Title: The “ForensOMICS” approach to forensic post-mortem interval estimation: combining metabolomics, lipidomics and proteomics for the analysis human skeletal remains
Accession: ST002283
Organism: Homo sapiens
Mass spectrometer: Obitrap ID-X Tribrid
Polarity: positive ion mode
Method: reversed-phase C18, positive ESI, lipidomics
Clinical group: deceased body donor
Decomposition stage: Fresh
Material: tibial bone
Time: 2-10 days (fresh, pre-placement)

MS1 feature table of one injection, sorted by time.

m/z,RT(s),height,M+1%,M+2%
568.402,7,4.4e5,-,-
717.522,7,3.1e5,-,-
992.747,9,5.1e5,-,-
598.490,9,5.0e5,60,-
642.516,9,4.7e5,-,-
511.441,9,4.3e5,-,-
793.066,9,4.0e5,-,-
1096.794,9,3.2e5,-,-
805.574,9,3.1e5,-,-
524.453,9,3.1e5,27,-
686.542,9,3.1e5,31,-
1140.820,9,3.0e5,-,-
844.588,9,2.8e5,-,-
554.464,10,6.1e5,30,-
519.379,13,3.0e5,-,-
663.457,24,8.5e5,56,-
680.481,24,7.3e5,-,-
992.747,27,5.2e5,-,-
832.636,27,4.7e5,39,-
642.516,27,4.3e5,-,-
511.441,27,3.1e5,-,-
1169.854,27,3.1e5,-,-
888.112,27,3.0e5,102,-
793.066,27,3.0e5,-,-
744.585,27,3.0e5,-,-
880.616,27,2.9e5,-,-
509.700,27,2.8e5,-,-
821.572,32,7.2e5,-,-
880.115,32,7.2e5,-,-
607.765,32,4.4e5,-,-
660.987,32,4.4e5,-,-
1081.803,32,4.1e5,-,-
558.419,32,3.9e5,-,-
708.514,32,3.6e5,-,-
702.501,32,3.6e5,-,-
666.133,32,3.3e5,-,-
660.518,32,3.2e5,-,-
861.672,32,3.1e5,-,-
804.606,32,3.0e5,-,-
651.486,32,2.8e5,71,-
